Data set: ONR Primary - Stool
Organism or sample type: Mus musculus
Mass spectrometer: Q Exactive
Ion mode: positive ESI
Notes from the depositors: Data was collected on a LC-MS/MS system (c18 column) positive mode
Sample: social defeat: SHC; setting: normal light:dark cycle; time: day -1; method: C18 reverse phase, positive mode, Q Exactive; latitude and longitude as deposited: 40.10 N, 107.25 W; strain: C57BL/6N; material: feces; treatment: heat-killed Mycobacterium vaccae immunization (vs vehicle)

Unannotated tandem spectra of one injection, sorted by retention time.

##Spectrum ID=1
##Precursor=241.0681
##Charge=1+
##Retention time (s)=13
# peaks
    84.9598 = 22%
    190.9887 = 21%
    200.9727 = 15%
    218.9837 = 100%
    235.9629 = 4%

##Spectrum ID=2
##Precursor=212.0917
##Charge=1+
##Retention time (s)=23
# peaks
    70.0654 = 10%
    84.0810 = 10%
    87.0441 = 22%
    108.0444 = 13%
    109.0759 = 13%
    124.0868 = 18%
    126.0549 = 20%
    152.0707 = 6%
    166.0856 = 11%
    166.0984 = 15%
    168.0657 = 7%
    176.0705 = 10%
    194.0805 = 52%
    212.0898 = 100%

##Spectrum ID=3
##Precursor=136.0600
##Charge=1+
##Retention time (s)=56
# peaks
    55.9349 = 5%
    56.9653 = 100%
    91.0543 = 19%
    119.0492 = 5%
    136.0619 = 88%

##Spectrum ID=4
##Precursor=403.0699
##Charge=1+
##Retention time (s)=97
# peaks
    221.0118 = 21%
    239.0229 = 100%
    257.0331 = 74%
    403.0701 = 4%

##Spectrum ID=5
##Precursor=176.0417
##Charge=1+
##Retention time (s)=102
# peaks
    56.9652 = 25%
    72.0514 = 6%
    128.8870 = 6%
    133.0138 = 13%
    142.0199 = 100%
    146.0601 = 37%
    153.0261 = 14%

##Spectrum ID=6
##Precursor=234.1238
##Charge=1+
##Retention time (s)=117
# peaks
    72.0330 = 5%
    156.1387 = 21%
    174.1488 = 21%
    216.1590 = 9%
    234.1241 = 100%

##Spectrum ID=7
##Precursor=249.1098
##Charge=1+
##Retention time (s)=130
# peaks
    84.0809 = 9%
    91.0543 = 11%
    121.8609 = 5%
    249.1091 = 100%

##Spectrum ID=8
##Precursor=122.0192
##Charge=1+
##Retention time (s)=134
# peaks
    60.9868 = 1%
    62.9293 = 4%
    67.0546 = 1%
    72.9374 = 13%
    78.9971 = 5%
    80.9450 = 2%
    90.9476 = 5%
    93.0699 = 2%
    97.0076 = 27%
    99.0032 = 4%
    104.0088 = 2%
    116.9661 = 11%
    120.0229 = 2%
    122.0192 = 100%

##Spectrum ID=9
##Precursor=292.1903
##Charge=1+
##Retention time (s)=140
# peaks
    70.0654 = 21%
    84.0808 = 10%
    91.0542 = 77%
    95.0493 = 4%
    97.0649 = 19%
    111.0438 = 5%
    111.0803 = 6%
    136.0759 = 14%
    136.1124 = 6%
    139.0754 = 40%
    157.0858 = 37%
    200.1282 = 10%
    274.2021 = 5%
    292.1886 = 100%

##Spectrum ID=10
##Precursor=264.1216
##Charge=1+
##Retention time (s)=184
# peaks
    95.0494 = 6%
    116.9280 = 5%
    120.0564 = 6%
    127.8649 = 5%
    147.0447 = 10%
    159.0810 = 6%
    264.1203 = 100%

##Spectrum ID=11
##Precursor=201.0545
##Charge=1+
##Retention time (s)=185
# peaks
    85.9719 = 2%
    113.9225 = 2%
    141.0331 = 5%
    145.0636 = 2%
    149.0597 = 2%
    162.0305 = 3%
    177.0544 = 2%
    191.0701 = 24%
    201.0533 = 100%

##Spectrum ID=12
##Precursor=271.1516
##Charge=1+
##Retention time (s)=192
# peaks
    202.1508 = 5%
    229.0748 = 9%
    240.0795 = 6%
    247.0850 = 6%
    271.1507 = 100%

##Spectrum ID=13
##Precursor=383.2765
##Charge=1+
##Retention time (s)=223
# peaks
    72.0435 = 5%
    141.0486 = 7%
    301.1546 = 13%
    333.3560 = 6%
    383.2781 = 100%

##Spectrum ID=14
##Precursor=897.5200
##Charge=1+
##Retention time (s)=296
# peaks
    80.9480 = 100%
    453.2594 = 18%
    489.2354 = 38%

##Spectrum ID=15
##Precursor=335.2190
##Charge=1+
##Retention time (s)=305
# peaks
    60.0885 = 4%
    80.0497 = 12%
    335.2182 = 100%

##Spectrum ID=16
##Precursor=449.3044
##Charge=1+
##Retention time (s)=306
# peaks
    95.0855 = 42%
    107.0857 = 40%
    109.1012 = 28%
    119.0855 = 39%
    133.1012 = 28%
    145.1010 = 42%
    159.1170 = 28%
    171.1171 = 36%
    173.1323 = 39%
    185.1324 = 29%
    187.1479 = 29%
    199.1477 = 27%
    431.2948 = 28%
    449.3021 = 100%

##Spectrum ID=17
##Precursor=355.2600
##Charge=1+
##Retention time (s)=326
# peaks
    81.0701 = 11%
    85.0284 = 12%
    91.9127 = 13%
    95.0856 = 10%
    107.0854 = 10%
    109.1012 = 6%
    121.1008 = 6%
    133.1013 = 6%
    145.1004 = 8%
    147.1173 = 8%
    161.1325 = 7%
    173.1322 = 9%
    213.1634 = 8%
    355.2633 = 100%

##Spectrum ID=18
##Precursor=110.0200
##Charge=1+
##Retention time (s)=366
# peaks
    67.0545 = 7%
    72.9373 = 12%
    77.9989 = 8%
    87.0041 = 100%
    96.0093 = 15%

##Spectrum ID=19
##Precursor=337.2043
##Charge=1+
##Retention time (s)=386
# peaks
    56.9651 = 2%
    196.1857 = 1%
    319.1941 = 25%
    337.2047 = 100%

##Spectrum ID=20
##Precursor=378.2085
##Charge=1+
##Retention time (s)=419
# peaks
    333.1508 = 5%
    335.1652 = 39%
    337.1819 = 100%
    337.2195 = 4%
    338.1846 = 5%
    353.1754 = 6%
    355.1931 = 56%

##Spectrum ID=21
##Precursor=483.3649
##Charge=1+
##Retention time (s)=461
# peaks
    53.9372 = 5%
    62.9224 = 7%
    103.0820 = 6%
    115.0366 = 83%
    231.0097 = 10%
    437.4507 = 8%
    455.1051 = 8%
    483.3666 = 100%

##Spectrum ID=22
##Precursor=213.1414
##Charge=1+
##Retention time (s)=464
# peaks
    121.9573 = 7%
    129.0478 = 8%
    131.9299 = 42%
    145.0428 = 31%
    148.9430 = 7%
    148.9684 = 8%
    149.9407 = 100%
    213.1413 = 53%

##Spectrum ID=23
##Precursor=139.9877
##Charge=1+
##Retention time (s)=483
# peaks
    57.9353 = 15%
    74.0967 = 17%
    98.9613 = 10%
    116.9719 = 100%
    139.9880 = 4%

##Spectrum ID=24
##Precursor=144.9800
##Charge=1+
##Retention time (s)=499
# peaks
    62.9294 = 20%
    103.9556 = 15%
    121.9661 = 100%

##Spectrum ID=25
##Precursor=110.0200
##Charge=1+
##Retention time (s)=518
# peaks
    69.0451 = 7%
    72.9373 = 14%
    77.9990 = 5%
    87.0041 = 100%
    96.0094 = 12%

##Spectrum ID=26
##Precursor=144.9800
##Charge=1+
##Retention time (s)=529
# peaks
    62.9295 = 19%
    103.9555 = 14%
    121.9661 = 100%

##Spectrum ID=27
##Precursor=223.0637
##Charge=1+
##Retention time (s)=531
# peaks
    62.0525 = 26%
    75.1354 = 27%
    80.6747 = 25%
    117.4368 = 33%
    223.0649 = 100%

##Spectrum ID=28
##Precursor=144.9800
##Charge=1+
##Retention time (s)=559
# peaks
    62.9294 = 21%
    103.9556 = 13%
    121.9661 = 100%

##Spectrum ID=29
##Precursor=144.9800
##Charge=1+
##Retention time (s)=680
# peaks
    62.9295 = 21%
    103.9557 = 18%
    121.9662 = 100%

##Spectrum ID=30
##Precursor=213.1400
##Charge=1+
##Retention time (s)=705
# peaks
    90.9031 = 4%
    129.0478 = 14%
    131.9297 = 45%
    145.0425 = 25%
    149.9404 = 100%
    167.9519 = 10%
    172.9562 = 5%
    195.1310 = 11%
    213.1420 = 74%

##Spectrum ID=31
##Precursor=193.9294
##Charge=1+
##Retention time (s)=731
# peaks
    58.0656 = 30%
    84.9597 = 15%
    111.9684 = 6%
    129.9787 = 7%
    135.0439 = 100%
    188.9242 = 13%
    193.9295 = 7%

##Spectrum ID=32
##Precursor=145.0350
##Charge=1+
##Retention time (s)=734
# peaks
    62.9294 = 7%
    84.9598 = 8%
    97.0076 = 10%
    103.9555 = 5%
    121.9660 = 28%
    122.0191 = 100%
    140.0296 = 5%
